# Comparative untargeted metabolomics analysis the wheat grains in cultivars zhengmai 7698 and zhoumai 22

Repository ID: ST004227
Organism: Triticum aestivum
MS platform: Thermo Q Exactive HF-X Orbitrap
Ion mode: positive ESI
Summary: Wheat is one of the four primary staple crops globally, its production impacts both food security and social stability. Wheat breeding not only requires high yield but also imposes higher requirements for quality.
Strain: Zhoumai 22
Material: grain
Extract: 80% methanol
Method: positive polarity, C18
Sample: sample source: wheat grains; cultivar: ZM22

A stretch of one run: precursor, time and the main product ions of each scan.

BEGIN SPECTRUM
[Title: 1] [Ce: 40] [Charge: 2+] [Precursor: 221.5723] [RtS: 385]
mass/charge	int
58.066	100
74.061	4
79.055	3
81.070	3
90.977	38
93.070	11
95.086	3
105.070	4
107.086	5
119.049	5
119.086	5
121.065	6
133.101	3
138.091	3
148.076	6
160.076	6
161.132	5
177.049	3
185.134	4
213.517	12
213.544	7
300.973	5
END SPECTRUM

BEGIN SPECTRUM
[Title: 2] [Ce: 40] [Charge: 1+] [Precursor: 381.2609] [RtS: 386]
mass/charge	int
70.066	1
72.081	1
300.953	1
363.250	1
363.296	2
381.261	100
END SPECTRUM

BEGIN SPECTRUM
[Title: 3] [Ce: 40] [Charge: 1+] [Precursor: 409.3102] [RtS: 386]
mass/charge	int
214.495	100
289.106	44
END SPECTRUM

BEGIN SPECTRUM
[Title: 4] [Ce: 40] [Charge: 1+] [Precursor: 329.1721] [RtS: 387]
mass/charge	int
297.046	1
300.946	1
329.172	100
END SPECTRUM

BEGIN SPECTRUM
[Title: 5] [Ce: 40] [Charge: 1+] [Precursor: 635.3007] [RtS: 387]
mass/charge	int
52.987	7
62.050	9
62.983	12
104.993	31
220.845	9
247.311	9
300.968	18
369.238	96
376.275	8
509.307	9
591.313	100
END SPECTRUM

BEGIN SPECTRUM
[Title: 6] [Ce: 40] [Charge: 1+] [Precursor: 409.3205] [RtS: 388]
mass/charge	int
214.117	43
214.143	100
289.105	30
END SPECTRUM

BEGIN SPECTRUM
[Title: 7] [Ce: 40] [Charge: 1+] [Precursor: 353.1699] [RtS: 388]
mass/charge	int
215.175	15
215.215	10
335.158	8
353.174	100
END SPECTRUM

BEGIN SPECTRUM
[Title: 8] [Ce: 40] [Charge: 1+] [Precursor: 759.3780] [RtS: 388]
mass/charge	int
60.081	4
71.074	2
86.097	20
125.000	18
184.074	100
185.043	3
185.077	7
245.063	3
289.053	3
300.974	5
493.314	4
715.371	2
759.374	19
END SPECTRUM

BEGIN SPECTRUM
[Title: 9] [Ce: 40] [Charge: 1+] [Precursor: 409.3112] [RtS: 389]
mass/charge	int
219.752	100
289.103	75
END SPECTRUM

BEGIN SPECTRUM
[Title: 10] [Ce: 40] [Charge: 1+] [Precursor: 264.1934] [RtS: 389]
mass/charge	int
264.057	5
264.127	2
264.193	100
264.260	1
END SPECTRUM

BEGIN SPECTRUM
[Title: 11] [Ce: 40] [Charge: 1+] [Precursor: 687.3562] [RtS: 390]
mass/charge	int
105.934	3
122.102	3
185.042	4
201.827	3
203.053	9
214.155	27
214.181	17
257.775	2
279.852	3
299.108	8
300.954	11
345.237	4
346.244	3
411.232	9
445.284	3
490.687	3
507.291	10
515.498	3
525.304	5
625.352	4
687.353	100
END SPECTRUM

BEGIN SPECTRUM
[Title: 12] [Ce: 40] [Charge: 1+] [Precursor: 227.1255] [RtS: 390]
mass/charge	int
71.050	3
90.977	100
158.964	18
227.127	28
END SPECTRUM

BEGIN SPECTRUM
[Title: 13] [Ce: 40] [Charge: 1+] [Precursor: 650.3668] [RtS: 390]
mass/charge	int
64.978	9
147.170	8
214.934	100
300.960	30
303.870	8
409.166	22
429.222	8
END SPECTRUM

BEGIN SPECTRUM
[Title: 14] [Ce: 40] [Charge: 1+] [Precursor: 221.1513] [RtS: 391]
mass/charge	int
57.071	1
58.066	32
74.061	1
81.070	1
90.977	23
93.070	1
105.070	1
107.086	1
119.086	1
138.091	1
146.060	1
148.076	2
160.076	3
175.148	1
179.107	1
221.152	100
END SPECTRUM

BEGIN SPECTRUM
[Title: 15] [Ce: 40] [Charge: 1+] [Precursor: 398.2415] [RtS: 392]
mass/charge	int
219.798	1
398.241	100
END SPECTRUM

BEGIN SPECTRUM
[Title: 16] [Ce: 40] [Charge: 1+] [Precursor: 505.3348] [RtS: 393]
mass/charge	int
55.055	1
58.961	1
64.978	2
67.055	1
70.066	1
90.977	1
175.801	1
300.958	5
355.172	1
505.337	100
END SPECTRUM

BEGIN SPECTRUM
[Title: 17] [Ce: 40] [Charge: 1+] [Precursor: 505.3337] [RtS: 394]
mass/charge	int
64.978	1
83.061	1
137.044	1
202.763	1
213.764	1
213.801	1
213.863	1
300.969	1
505.336	100
END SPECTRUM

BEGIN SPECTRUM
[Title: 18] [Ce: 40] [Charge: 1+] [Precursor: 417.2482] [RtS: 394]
mass/charge	int
62.982	31
64.978	32
70.066	58
93.070	32
105.070	63
119.086	100
120.089	58
121.065	31
167.070	46
300.954	31
371.155	45
381.260	59
385.238	41
399.260	96
399.321	50
END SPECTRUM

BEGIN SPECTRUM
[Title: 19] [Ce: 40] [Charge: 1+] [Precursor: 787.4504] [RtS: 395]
mass/charge	int
124.938	44
184.074	51
215.862	23
300.910	27
300.970	100
342.307	21
409.162	84
441.451	23
461.201	36
462.205	38
535.473	22
554.778	23
618.428	23
END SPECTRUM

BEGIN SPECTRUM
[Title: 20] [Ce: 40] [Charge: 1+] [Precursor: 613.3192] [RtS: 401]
mass/charge	int
95.085	4
119.014	3
203.054	4
245.063	12
289.052	39
300.910	4
300.969	12
355.023	4
363.295	4
365.265	5
527.318	4
569.325	8
595.310	6
613.314	100
END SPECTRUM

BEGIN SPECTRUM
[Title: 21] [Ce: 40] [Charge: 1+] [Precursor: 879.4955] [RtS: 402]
mass/charge	int
124.938	7
268.979	5
283.018	4
286.991	100
300.933	4
300.975	12
305.002	5
437.199	4
461.203	6
709.353	4
879.498	42
END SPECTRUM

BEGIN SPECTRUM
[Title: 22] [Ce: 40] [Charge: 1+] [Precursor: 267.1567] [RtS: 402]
mass/charge	int
56.965	11
69.034	2
84.960	1
91.055	2
93.070	2
107.049	2
121.065	3
136.062	5
147.983	4
165.994	4
203.038	2
207.063	1
214.044	11
214.070	5
221.048	8
235.168	2
239.059	52
240.062	3
253.075	5
257.070	21
258.073	2
267.156	100
END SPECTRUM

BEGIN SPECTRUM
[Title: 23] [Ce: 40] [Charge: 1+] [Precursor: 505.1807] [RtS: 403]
mass/charge	int
300.957	2
437.193	100
438.196	3
END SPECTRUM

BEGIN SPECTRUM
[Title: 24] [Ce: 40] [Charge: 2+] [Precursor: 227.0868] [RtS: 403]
mass/charge	int
56.966	9
90.977	100
98.976	8
107.086	20
110.976	5
114.033	4
128.062	11
128.986	4
135.081	29
143.086	8
147.038	4
153.070	5
158.964	17
160.046	13
169.052	12
171.081	11
173.012	4
181.065	7
184.052	5
185.060	4
199.040	8
199.075	13
END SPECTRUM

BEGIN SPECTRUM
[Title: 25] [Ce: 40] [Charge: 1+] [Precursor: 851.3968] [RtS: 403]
mass/charge	int
185.857	10
300.910	10
300.964	46
437.193	100
709.478	11
END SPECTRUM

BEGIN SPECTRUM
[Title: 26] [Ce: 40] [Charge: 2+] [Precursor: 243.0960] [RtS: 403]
mass/charge	int
56.966	26
98.976	29
107.086	58
110.976	20
114.033	11
119.086	13
128.986	10
135.080	100
136.084	8
140.986	10
147.038	15
155.002	9
158.996	10
160.046	58
169.051	82
169.553	13
173.012	10
176.059	12
178.057	9
227.083	46
227.585	10
236.088	16
END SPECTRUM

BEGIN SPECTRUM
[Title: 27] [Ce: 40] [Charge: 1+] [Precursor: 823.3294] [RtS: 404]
mass/charge	int
90.863	8
113.953	6
233.069	7
238.848	6
300.954	47
300.996	8
403.057	6
409.127	10
437.193	100
661.776	6
709.698	13
709.834	9
END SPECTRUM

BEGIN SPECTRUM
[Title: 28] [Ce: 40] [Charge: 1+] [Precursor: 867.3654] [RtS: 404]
mass/charge	int
98.976	39
124.102	33
221.279	32
300.933	74
300.988	100
323.164	37
453.165	77
471.163	50
END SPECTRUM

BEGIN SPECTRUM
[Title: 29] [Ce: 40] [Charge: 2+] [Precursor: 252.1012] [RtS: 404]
mass/charge	int
56.966	16
62.411	13
78.370	8
81.070	10
84.960	8
85.065	8
90.977	15
107.086	29
119.086	11
133.101	9
135.080	61
147.081	9
160.047	11
169.052	23
194.106	9
206.930	9
214.276	100
214.298	8
227.082	27
236.088	27
300.944	13
300.984	16
END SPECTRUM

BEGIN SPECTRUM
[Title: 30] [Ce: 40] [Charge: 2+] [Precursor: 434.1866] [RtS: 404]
mass/charge	int
98.976	12
107.086	4
119.086	82
120.089	9
122.013	6
124.991	9
135.081	9
143.002	7
144.026	19
166.039	33
169.052	5
185.012	10
203.023	7
213.656	7
233.075	32
233.577	6
257.033	5
300.112	100
300.613	27
301.114	4
367.148	42
367.650	15
END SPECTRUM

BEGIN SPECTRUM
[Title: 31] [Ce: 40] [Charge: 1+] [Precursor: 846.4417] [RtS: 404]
mass/charge	int
119.085	13
213.879	100
300.970	25
415.212	7
808.823	6
END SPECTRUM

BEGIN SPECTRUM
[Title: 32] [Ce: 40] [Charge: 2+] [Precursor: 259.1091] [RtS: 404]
mass/charge	int
56.965	24
98.976	23
107.086	51
110.975	15
114.034	9
119.086	14
128.986	9
135.080	96
140.986	9
147.038	14
155.001	10
158.997	11
160.046	59
169.051	63
173.012	10
176.059	11
227.083	100
227.584	23
236.088	71
236.590	18
243.096	14
245.093	22
END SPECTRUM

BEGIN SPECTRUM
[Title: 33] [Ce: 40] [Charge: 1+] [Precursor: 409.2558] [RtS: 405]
mass/charge	int
171.081	1
175.039	9
176.043	1
187.040	1
199.040	1
199.076	1
215.071	1
216.816	2
217.087	2
227.070	10
228.075	1
245.081	17
246.084	2
251.068	1
287.092	1
300.951	1
309.073	11
310.078	1
409.256	100
END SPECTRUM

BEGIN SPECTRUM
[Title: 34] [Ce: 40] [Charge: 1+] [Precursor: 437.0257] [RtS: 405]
mass/charge	int
300.941	68
300.983	100
303.118	92
END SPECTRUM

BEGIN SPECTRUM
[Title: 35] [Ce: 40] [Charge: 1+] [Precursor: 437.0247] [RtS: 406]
mass/charge	int
300.952	46
303.120	100
END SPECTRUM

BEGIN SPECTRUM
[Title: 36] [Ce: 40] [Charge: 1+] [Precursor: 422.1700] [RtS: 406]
mass/charge	int
64.978	15
83.087	12
87.960	12
90.977	24
119.086	19
238.160	13
250.158	18
256.171	19
266.155	16
268.170	100
300.980	24
310.218	22
312.267	15
341.208	13
354.173	14
354.898	13
355.186	94
404.329	28
END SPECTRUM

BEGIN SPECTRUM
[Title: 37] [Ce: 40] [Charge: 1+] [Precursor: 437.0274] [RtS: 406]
mass/charge	int
300.976	99
303.120	100
END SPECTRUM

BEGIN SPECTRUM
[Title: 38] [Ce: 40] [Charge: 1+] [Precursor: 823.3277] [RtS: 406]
mass/charge	int
110.041	24
114.006	21
127.852	23
220.164	24
226.993	24
300.944	38
300.984	62
420.452	29
437.192	100
END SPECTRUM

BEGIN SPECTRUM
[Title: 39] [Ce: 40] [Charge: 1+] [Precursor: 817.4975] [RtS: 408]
mass/charge	int
131.878	17
300.950	50
437.195	100
576.830	16
580.181	15
765.509	16
END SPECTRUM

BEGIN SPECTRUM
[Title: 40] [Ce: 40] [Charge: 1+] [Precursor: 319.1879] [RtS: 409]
mass/charge	int
57.071	1
69.034	1
88.076	1
159.065	1
200.092	1
211.097	1
216.275	2
257.267	2
260.113	1
287.163	1
290.105	1
291.112	2
292.112	1
300.958	1
301.216	1
319.188	100
END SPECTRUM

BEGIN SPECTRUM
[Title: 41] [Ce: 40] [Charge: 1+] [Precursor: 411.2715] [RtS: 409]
mass/charge	int
81.071	1
97.065	2
109.065	2
216.817	2
411.271	100
END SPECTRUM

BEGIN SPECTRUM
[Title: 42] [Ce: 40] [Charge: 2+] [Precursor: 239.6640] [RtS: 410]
mass/charge	int
151.089	2
165.104	7
189.098	2
189.602	2
195.602	5
203.114	2
203.618	29
204.119	8
214.204	4
217.633	100
218.135	30
218.636	3
225.043	3
225.145	18
225.647	7
231.649	13
232.151	5
239.664	80
406.228	8
407.232	2
END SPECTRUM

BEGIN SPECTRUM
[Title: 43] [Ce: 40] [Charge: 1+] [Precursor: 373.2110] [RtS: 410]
mass/charge	int
72.082	2
74.061	3
86.060	2
326.271	2
337.235	100
338.234	8
345.138	3
END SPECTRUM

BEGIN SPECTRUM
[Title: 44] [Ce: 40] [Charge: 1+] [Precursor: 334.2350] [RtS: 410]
mass/charge	int
90.977	5
194.115	10
214.140	29
230.097	11
277.098	7
278.109	15
279.114	10
289.101	16
290.105	18
291.104	9
292.110	9
300.974	8
304.112	23
305.116	100
306.124	51
307.129	10
316.196	9
317.115	18
317.210	11
318.125	13
319.121	10
332.127	10
END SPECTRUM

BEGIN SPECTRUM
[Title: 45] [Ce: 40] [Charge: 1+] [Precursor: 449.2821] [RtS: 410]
mass/charge	int
153.040	3
215.015	7
257.108	1
285.138	1
300.984	1
301.170	2
361.157	5
362.168	1
376.188	1
377.193	3
390.196	24
391.201	4
404.214	2
405.219	21
406.226	7
417.260	2
419.232	3
420.244	1
421.257	4
434.259	18
435.264	3
449.283	100
END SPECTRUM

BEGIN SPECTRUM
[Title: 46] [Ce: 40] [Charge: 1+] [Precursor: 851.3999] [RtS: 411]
mass/charge	int
230.802	28
300.949	100
409.429	30
437.194	71
442.492	28
536.522	30
END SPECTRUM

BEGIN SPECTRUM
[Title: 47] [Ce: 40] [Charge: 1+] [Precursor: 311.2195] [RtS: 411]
mass/charge	int
55.055	3
56.966	6
67.055	2
69.070	3
81.070	3
84.960	100
95.086	3
102.970	8
111.044	2
121.029	6
149.060	8
219.069	3
223.029	4
241.038	17
251.201	3
259.049	7
279.055	6
279.198	7
297.065	54
297.206	2
298.068	5
311.218	62
END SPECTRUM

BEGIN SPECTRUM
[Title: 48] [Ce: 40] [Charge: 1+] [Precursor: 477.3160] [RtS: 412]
mass/charge	int
162.128	3
258.128	3
285.138	17
300.163	3
301.170	4
329.201	14
389.201	2
390.196	13
391.217	2
404.212	3
405.220	22
419.238	3
420.255	7
434.258	100
448.275	9
449.282	12
462.290	3
END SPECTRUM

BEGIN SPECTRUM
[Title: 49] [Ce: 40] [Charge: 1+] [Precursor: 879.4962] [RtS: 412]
mass/charge	int
124.938	6
142.947	2
214.263	19
268.980	5
283.019	4
286.990	100
287.994	2
300.979	4
305.002	4
437.204	3
461.204	5
879.498	39
END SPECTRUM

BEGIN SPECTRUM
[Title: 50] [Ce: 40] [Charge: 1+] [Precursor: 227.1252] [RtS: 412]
mass/charge	int
90.977	100
158.964	18
199.075	2
215.892	2
227.122	18
END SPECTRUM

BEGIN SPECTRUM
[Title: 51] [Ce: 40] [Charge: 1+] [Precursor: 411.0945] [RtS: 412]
mass/charge	int
97.065	67
109.065	83
215.078	100
411.100	79
END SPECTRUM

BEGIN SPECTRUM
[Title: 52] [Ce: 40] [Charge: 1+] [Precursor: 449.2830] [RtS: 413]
mass/charge	int
64.978	1
153.041	2
213.946	9
213.973	5
300.941	2
300.982	3
301.170	2
361.158	4
375.180	8
376.183	1
377.195	3
390.197	22
391.204	3
404.212	2
405.219	19
406.227	8
417.260	3
419.237	1
421.258	3
434.258	14
435.264	3
449.284	100
END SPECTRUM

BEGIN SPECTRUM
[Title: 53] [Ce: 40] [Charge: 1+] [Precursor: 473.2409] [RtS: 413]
mass/charge	int
56.966	13
64.978	8
187.065	4
200.953	6
205.076	5
223.101	20
241.111	98
242.115	5
255.128	3
259.122	34
260.126	3
300.953	8
335.190	9
353.149	3
353.200	100
354.204	8
371.211	61
372.215	5
385.227	6
394.228	3
427.237	44
428.239	5
END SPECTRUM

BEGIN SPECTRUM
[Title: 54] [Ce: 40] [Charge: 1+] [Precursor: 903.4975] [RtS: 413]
mass/charge	int
124.937	6
142.948	3
216.155	14
216.181	4
230.068	2
268.980	6
286.990	100
300.949	5
300.987	3
305.002	4
461.204	7
673.744	2
903.495	43
END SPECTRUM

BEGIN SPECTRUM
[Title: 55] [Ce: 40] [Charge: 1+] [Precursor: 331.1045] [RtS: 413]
mass/charge	int
62.982	3
64.978	11
95.086	3
105.070	3
124.938	100
194.936	4
201.086	4
223.062	4
262.923	6
270.279	7
276.093	7
277.102	4
299.114	3
300.944	4
302.096	16
303.104	34
304.111	33
305.118	4
313.179	4
315.104	5
316.108	4
329.109	6
END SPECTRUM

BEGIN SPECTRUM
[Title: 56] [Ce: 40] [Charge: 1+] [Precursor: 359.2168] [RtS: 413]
mass/charge	int
304.112	1
331.122	1
359.216	100
END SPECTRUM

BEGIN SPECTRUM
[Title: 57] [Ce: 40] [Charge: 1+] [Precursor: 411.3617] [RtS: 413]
mass/charge	int
300.962	100
END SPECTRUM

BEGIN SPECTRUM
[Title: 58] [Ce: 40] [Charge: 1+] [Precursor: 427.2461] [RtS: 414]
mass/charge	int
56.965	10
69.071	4
81.070	4
83.086	3
105.070	5
109.101	4
187.065	4
223.102	7
241.111	45
242.115	3
259.122	17
300.965	4
335.189	4
353.200	45
354.202	4
359.217	99
360.220	10
371.210	24
372.216	4
385.226	5
411.344	4
427.251	100
END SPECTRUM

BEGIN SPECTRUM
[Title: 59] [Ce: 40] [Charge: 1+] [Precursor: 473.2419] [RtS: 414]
mass/charge	int
56.966	12
64.978	5
187.065	5
200.952	5
205.075	4
223.101	18
239.096	2
241.111	93
242.114	4
255.127	4
259.122	31
273.137	2
300.968	5
335.190	9
353.200	100
354.202	8
371.211	53
372.213	4
385.226	6
394.226	3
427.237	41
428.241	3
END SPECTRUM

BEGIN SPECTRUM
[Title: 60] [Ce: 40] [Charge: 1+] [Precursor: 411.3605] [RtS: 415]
mass/charge	int
300.967	100
END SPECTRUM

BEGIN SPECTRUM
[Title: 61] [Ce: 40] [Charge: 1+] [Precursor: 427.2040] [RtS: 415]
mass/charge	int
55.055	2
56.965	5
83.086	3
95.086	3
105.071	2
205.074	2
223.102	4
241.111	25
259.122	10
335.188	3
353.200	31
359.217	100
360.219	8
371.210	14
385.224	2
END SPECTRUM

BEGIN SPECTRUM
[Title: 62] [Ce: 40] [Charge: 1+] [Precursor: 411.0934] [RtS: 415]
mass/charge	int
300.966	100
END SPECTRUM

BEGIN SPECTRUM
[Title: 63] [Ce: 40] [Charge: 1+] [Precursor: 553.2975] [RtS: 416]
mass/charge	int
64.978	2
90.977	1
120.881	1
143.830	1
177.054	2
185.042	3
214.816	14
267.000	1
300.946	3
300.986	2
331.098	2
345.116	1
391.244	2
493.331	2
553.297	100
END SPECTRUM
